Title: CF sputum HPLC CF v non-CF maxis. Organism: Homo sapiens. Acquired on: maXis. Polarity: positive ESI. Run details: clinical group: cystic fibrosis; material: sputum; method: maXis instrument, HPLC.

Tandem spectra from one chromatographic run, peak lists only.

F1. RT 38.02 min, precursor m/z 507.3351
large (over 20%):
507.329; 449.238; 167.980; 104.107; 184.072
small (up to 20%):
181.026; 124.939; 185.989; 467.251; 125.001; 450.248; 387.304; 240.100; 465.457; 181.968; 177.082; 142.946; 467.338; 127.037; 230.112; 367.321; 183.110; 201.096; 325.195; 451.237; 475.471; 155.951; 182.983

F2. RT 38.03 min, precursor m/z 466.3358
large (over 20%):
294.315; 295.317
small (up to 20%):
312.327; 463.303; 464.306; 392.289; 155.011; 313.326; 448.317; 296.321; 98.983; 124.996

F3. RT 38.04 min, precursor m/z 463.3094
large (over 20%):
294.315; 312.326
small (up to 20%):
295.316; 392.294; 313.328; 155.010; 98.988; 337.159; 448.323; 226.955; 198.060; 235.734; 393.294; 303.242; 461.251; 235.147; 299.064; 337.021

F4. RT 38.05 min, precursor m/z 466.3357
large (over 20%):
294.315; 312.325; 295.318
small (up to 20%):
463.302; 464.306; 392.293; 313.331; 155.009; 98.984; 448.316; 156.075; 337.156; 393.303

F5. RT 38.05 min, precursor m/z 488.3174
large (over 20%):
445.267; 176.992; 447.282
small (up to 20%):
446.273; 120.966; 145.997; 427.256; 365.301; 195.002; 366.313; 177.995; 448.287; 367.318; 488.312; 429.274; 428.263; 486.111; 368.323; 367.706; 446.330; 471.318

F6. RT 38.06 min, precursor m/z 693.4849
large (over 20%):
309.280; 514.456; 638.459; 226.954; 639.460; 287.013; 573.493; 164.007; 227.954; 323.144; 279.259; 533.374; 541.232; 131.066; 197.079; 235.102; 310.272; 349.177; 378.238; 405.236; 449.232; 184.073; 233.095; 376.314; 511.279; 515.466
small (up to 20%):
510.299

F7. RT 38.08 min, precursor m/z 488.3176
large (over 20%):
445.269; 176.992; 447.281
small (up to 20%):
446.270; 145.997; 120.966; 195.003; 366.311; 427.255; 365.302; 428.259; 177.995; 347.287; 164.005; 448.288; 486.101; 430.297; 294.319; 291.264; 96.000; 289.224; 141.916; 444.216; 158.978; 176.953; 97.066; 176.911; 368.321

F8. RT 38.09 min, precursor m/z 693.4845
large (over 20%):
693.475
small (up to 20%):
638.450; 514.461; 309.277; 226.949; 639.442; 104.108; 691.448; 511.297; 146.982; 285.107; 471.292; 691.253; 266.124; 184.076; 385.386; 413.195; 449.242; 473.288; 284.899; 472.294; 510.289; 533.273; 551.502; 630.437; 216.926; 307.250; 515.461

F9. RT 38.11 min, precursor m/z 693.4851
large (over 20%):
638.448; 514.455; 191.076; 226.951; 309.279; 165.009; 506.377; 134.090; 492.471; 451.275; 366.144; 377.214; 653.436; 691.470; 147.046; 350.218; 465.359; 549.468; 639.430; 684.327; 310.279; 532.370; 510.305
small (up to 20%):
689.528; 158.961; 512.313; 639.480

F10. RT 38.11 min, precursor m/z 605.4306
large (over 20%):
605.423
small (up to 20%):
226.953; 200.945; 133.086; 158.957; 207.149; 449.271; 177.111; 210.998; 165.091; 197.976; 215.122; 294.141; 314.242; 105.070; 325.170; 603.396; 99.116; 104.108; 128.949; 176.995; 541.338; 602.548; 261.221; 209.115; 129.989

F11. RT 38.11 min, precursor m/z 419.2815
large (over 20%):
419.277
small (up to 20%):
293.134; 184.074; 142.061; 112.048; 157.082; 326.239; 293.183; 127.037; 171.058; 254.243; 132.099; 155.014; 163.071; 373.366; 417.311; 200.105; 222.059; 333.170; 416.303; 351.251

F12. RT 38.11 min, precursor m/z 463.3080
large (over 20%):
294.315; 463.303
small (up to 20%):
312.327; 295.318; 155.010; 392.287; 448.319; 225.039; 337.156; 98.988; 313.328; 142.024; 226.965; 461.312; 186.085; 254.244; 198.049

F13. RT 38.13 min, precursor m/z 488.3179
large (over 20%):
445.269; 176.992; 447.284; 446.272
small (up to 20%):
120.966; 195.000; 145.996; 365.301; 448.287; 347.291; 427.259; 367.317; 428.261; 177.993; 366.310; 158.983; 396.255; 220.038; 486.105; 367.378; 486.243; 398.460; 347.322

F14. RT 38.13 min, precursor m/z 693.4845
large (over 20%):
693.476; 514.455
small (up to 20%):
638.456; 309.274; 510.283; 639.462; 310.290; 226.955; 562.406; 200.946; 311.291; 438.298; 472.903; 117.089; 134.087; 515.464; 121.068; 284.996; 191.074; 221.141; 305.275; 375.224; 580.106; 690.535; 691.409; 405.232; 492.477; 511.295

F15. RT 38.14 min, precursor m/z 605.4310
large (over 20%):
605.424
small (up to 20%):
158.962; 104.106; 200.956; 510.296; 277.137; 349.281; 155.100; 289.072; 336.353; 603.920; 258.151; 439.231; 541.301; 197.981; 309.174; 546.383; 603.423; 283.260; 403.237; 450.245; 226.948; 265.957; 449.244

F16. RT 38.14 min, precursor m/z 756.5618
large (over 20%):
184.073; 146.981
small (up to 20%):
226.951; 697.479; 337.274; 573.487; 551.498; 698.481; 552.506; 363.276; 441.244; 574.496; 575.483; 614.548; 693.471; 174.846; 149.129; 175.151; 185.073; 203.196; 166.065; 426.314; 431.920

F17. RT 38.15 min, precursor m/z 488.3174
large (over 20%):
445.268; 176.992; 447.284; 446.270; 145.997
small (up to 20%):
120.965; 195.004; 367.317; 365.302; 448.287; 427.258; 430.270; 429.267; 428.256; 177.994; 103.986; 471.280; 485.095; 485.360; 178.998; 368.325; 486.094; 426.791; 220.033

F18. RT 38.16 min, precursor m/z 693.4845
large (over 20%):
693.476; 514.456
small (up to 20%):
146.982; 638.454; 309.278; 226.953; 137.135; 184.071; 691.478; 515.446; 438.327; 276.065; 383.273; 475.462; 655.486; 117.089; 311.300; 530.360; 576.506; 147.044; 235.094; 306.251; 311.261; 392.293; 639.452; 638.524; 492.493; 653.454

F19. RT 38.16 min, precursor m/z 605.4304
large (over 20%):
605.425
small (up to 20%):
305.252; 355.049; 158.093; 226.960; 434.291; 542.356; 185.130; 200.952; 537.234; 603.368; 491.311; 177.117; 207.134; 270.979; 428.258; 512.305; 532.378; 510.283

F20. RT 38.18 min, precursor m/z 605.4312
large (over 20%):
605.424
small (up to 20%):
261.182; 265.962; 200.009; 235.136; 104.106; 262.105; 603.401; 459.382; 255.160; 261.215; 147.047; 335.260; 146.979; 197.987; 226.951; 256.162; 303.156; 437.183; 133.085; 193.064; 212.100; 253.103; 158.964; 510.303

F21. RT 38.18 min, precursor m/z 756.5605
large (over 20%):
184.073
small (up to 20%):
146.982; 756.550; 573.477; 697.476; 185.073; 226.950; 164.009; 362.928; 337.273; 339.289; 362.277; 613.536; 551.509; 574.482; 693.475; 613.573; 211.241; 500.312; 552.492; 612.530; 125.006

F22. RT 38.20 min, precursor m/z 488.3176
large (over 20%):
445.268; 176.992; 447.283; 446.271
small (up to 20%):
365.301; 120.965; 195.003; 145.998; 367.317; 448.285; 427.262; 429.269; 220.035; 219.051; 488.317; 177.993; 347.290; 430.271; 366.299; 164.007; 294.312; 485.102; 338.973

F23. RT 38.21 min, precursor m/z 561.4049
large (over 20%):
561.397
small (up to 20%):
305.239; 135.114; 209.114; 350.155; 361.250; 119.083; 138.061; 493.384; 493.773; 521.276; 559.151

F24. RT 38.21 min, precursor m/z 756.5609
large (over 20%):
184.073; 146.981
small (up to 20%):
573.482; 697.475; 185.072; 338.273; 420.311; 337.276; 551.502; 133.099; 339.286; 365.303; 226.947; 510.300; 155.177; 158.963; 698.479; 574.472; 362.276; 430.910; 155.010; 754.570; 105.056; 363.289; 614.560; 338.376; 361.282; 613.557

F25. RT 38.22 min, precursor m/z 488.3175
large (over 20%):
445.268; 176.992; 447.284; 446.271
small (up to 20%):
120.966; 145.998; 195.003; 365.303; 427.254; 448.286; 367.318; 429.269; 485.119; 158.981; 428.266; 486.113; 221.017; 177.991; 219.053; 347.293; 429.302; 178.993; 321.296; 366.309

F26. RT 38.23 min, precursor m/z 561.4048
large (over 20%):
561.397
small (up to 20%):
226.952; 158.965; 301.117; 558.561; 267.270; 145.067; 200.952; 256.993; 318.206; 321.249; 319.236; 486.336; 259.117; 283.287; 449.238; 468.573; 559.408; 519.351; 559.365; 133.085; 559.176

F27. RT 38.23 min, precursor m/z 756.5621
large (over 20%):
184.074; 146.981
small (up to 20%):
573.481; 551.511; 337.268; 697.477; 613.554; 421.313; 203.179; 478.323; 441.246; 226.951; 504.340; 155.009; 185.076; 699.486; 162.957; 339.291; 574.500; 362.288; 418.307

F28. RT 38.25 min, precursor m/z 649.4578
large (over 20%):
649.448; 510.293
small (up to 20%):
511.297; 167.976; 512.304; 449.239; 133.087; 226.947; 361.265; 632.591; 366.289; 182.978; 161.117; 189.095; 451.254; 532.267; 634.467; 355.386; 365.145; 473.296; 588.556; 184.077; 469.339; 626.515; 647.448; 450.241; 147.044; 264.266

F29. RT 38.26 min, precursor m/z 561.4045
large (over 20%):
561.398
small (up to 20%):
312.181; 559.128; 463.209; 209.114; 363.119; 559.317; 109.102; 425.215; 145.062; 212.955; 267.261; 289.153; 367.306; 399.179; 510.304; 549.571

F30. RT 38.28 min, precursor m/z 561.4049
large (over 20%):
561.398
small (up to 20%):
158.964; 280.200; 137.126; 474.046; 97.100; 559.412; 146.991; 315.181; 167.102; 189.098; 321.242; 502.306; 548.696; 559.364; 559.495; 425.195; 500.681; 267.271; 558.558

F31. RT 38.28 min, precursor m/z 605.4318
large (over 20%):
605.423
small (up to 20%):
305.242; 226.949; 177.107; 379.225; 131.069; 391.212; 535.361; 157.025; 200.018; 338.117; 146.982; 158.967; 209.117; 304.234; 510.319; 511.305; 133.090; 476.312; 603.416

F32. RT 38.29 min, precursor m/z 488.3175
large (over 20%):
445.269; 176.992; 446.270; 447.282
small (up to 20%):
120.965; 145.997; 427.258; 365.308; 367.321; 195.003; 448.284; 366.302; 429.272; 488.321; 177.997; 291.260; 428.264; 158.979; 164.007; 178.997; 371.235

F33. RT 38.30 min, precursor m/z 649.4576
large (over 20%):
649.451; 510.292
small (up to 20%):
511.298; 167.980; 512.311; 449.242; 513.308; 451.260; 226.950; 450.244; 473.303; 264.279; 646.728; 133.088; 647.423; 268.273; 340.351; 514.472; 106.065; 216.986; 362.914; 104.104; 294.206; 310.897; 635.299; 117.093; 251.124; 306.889

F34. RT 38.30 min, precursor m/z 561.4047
large (over 20%):
561.398
small (up to 20%):
146.979; 341.052; 134.086; 177.114; 559.798; 281.046; 267.264; 559.123; 305.249

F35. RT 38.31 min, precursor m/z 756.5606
large (over 20%):
184.073
small (up to 20%):
146.982; 337.272; 697.476; 756.559; 226.948; 551.504; 573.490; 698.479; 574.491; 185.076; 164.007; 445.264; 338.273; 532.372; 362.936; 746.542; 107.085; 330.279; 754.647; 269.231; 270.237; 387.303; 441.250; 750.605; 295.291; 339.290; 511.286

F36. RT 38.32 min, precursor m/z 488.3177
large (over 20%):
445.268; 176.992; 446.273; 447.284
small (up to 20%):
120.965; 145.999; 427.256; 195.003; 365.299; 448.282; 429.268; 164.013; 294.312; 367.314; 177.992; 488.312; 366.302; 349.303

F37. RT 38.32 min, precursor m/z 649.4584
large (over 20%):
649.451
small (up to 20%):
511.301; 510.293; 450.241; 512.302; 449.243; 488.313; 167.978; 471.295; 451.240; 103.018; 133.086; 647.417; 76.019; 364.256; 453.262; 106.949; 147.046; 174.936; 329.140; 362.932; 226.943; 265.278; 514.294; 647.473; 139.013; 146.980; 158.959

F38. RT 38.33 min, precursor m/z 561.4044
large (over 20%):
561.398
small (up to 20%):
559.350; 267.267; 380.344; 403.241; 136.121; 307.247; 117.069; 194.093; 216.928; 446.360; 473.007; 494.206; 502.323; 543.394; 558.250; 559.386; 559.311; 559.441; 559.130

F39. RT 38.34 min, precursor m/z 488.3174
large (over 20%):
445.268; 176.992; 447.284; 446.271
small (up to 20%):
145.997; 427.257; 195.002; 120.966; 367.315; 177.994; 365.304; 429.270; 448.289; 428.259; 368.328; 178.994; 164.006; 220.036; 366.301

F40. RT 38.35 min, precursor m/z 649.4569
large (over 20%):
649.449; 510.294
small (up to 20%):
511.298; 449.236; 167.980; 513.303; 174.943; 512.304; 427.255; 184.072; 450.246; 532.266; 89.057; 178.118; 473.294; 239.098; 489.229; 287.243; 532.314; 133.079; 264.273; 265.136; 310.998; 471.305; 181.156; 242.927; 286.276; 309.275

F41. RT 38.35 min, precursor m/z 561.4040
large (over 20%):
561.396
small (up to 20%):
501.289; 559.129; 249.071; 558.288; 280.893; 133.089; 147.073; 249.093; 261.211; 479.045; 226.935; 525.324; 270.243; 317.079; 359.216; 427.210; 305.249; 559.339; 158.969; 267.268

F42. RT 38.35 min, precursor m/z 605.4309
large (over 20%):
605.425
small (up to 20%):
226.955; 603.351; 445.277; 191.104; 147.051; 603.449; 103.038; 105.111; 510.328; 563.992; 179.104; 294.929; 295.052; 350.270; 200.946

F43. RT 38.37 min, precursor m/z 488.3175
large (over 20%):
445.268; 176.992; 447.281; 446.270; 120.965
small (up to 20%):
195.003; 145.997; 365.299; 427.256; 448.287; 177.994; 366.306; 367.316; 429.268; 428.257; 342.121

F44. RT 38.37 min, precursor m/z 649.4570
large (over 20%):
649.449
small (up to 20%):
510.290; 511.293; 167.983; 264.265; 449.227; 146.978; 450.244; 235.094; 306.243; 198.950; 340.358; 392.317; 142.941; 282.150; 249.162; 287.280; 350.240; 447.272; 513.281; 534.302; 147.049; 200.949; 133.084; 134.097; 233.171; 369.186; 449.261

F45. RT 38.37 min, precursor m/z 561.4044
large (over 20%):
559.121; 559.389; 165.093; 504.326; 279.262; 516.322; 109.048; 437.196; 287.222; 430.075; 559.317

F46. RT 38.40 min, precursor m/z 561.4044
large (over 20%):
561.397
small (up to 20%):
158.966; 559.562; 559.139; 208.000; 559.423; 68.992; 251.130; 133.087; 177.116; 476.197; 209.116

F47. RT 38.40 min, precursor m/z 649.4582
large (over 20%):
649.451; 510.295
small (up to 20%):
184.075; 511.294; 227.199; 242.923; 449.240; 147.042; 104.112; 513.315; 252.269; 294.939; 319.232; 173.982; 177.114; 226.959; 244.922; 647.162; 226.926; 266.170; 307.300; 360.166; 512.310; 243.930; 265.975; 492.286; 265.280; 133.085

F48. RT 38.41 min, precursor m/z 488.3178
large (over 20%):
445.267; 176.992; 446.271; 447.283
small (up to 20%):
120.966; 145.997; 195.001; 365.301; 427.259; 448.294; 429.274; 177.998; 367.315; 158.977; 164.010; 335.300; 485.116; 488.315; 347.301; 365.133; 184.093; 221.017; 294.310; 147.001; 220.028; 307.303; 431.300; 481.027

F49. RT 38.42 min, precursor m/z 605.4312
large (over 20%):
605.423
small (up to 20%):
226.955; 603.417; 510.296; 283.277; 153.089; 173.079; 449.254; 133.088; 158.959; 209.119; 471.063; 537.266; 188.950; 223.082; 265.969; 589.337; 200.949; 587.453

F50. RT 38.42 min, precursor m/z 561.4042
large (over 20%):
561.396
small (up to 20%):
350.277; 291.117; 97.068; 134.086; 466.277; 544.433; 177.109; 306.088; 559.124; 221.070; 284.245; 393.176

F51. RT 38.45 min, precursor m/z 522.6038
large (over 20%):
298.345; 519.385; 520.568; 501.802; 469.115; 177.093; 435.261; 259.120; 263.178; 382.211; 215.081; 382.332; 185.073; 270.308; 362.248; 519.797; 137.097; 214.111; 323.208; 324.847; 514.102; 514.476; 520.600; 167.979; 519.314; 399.176
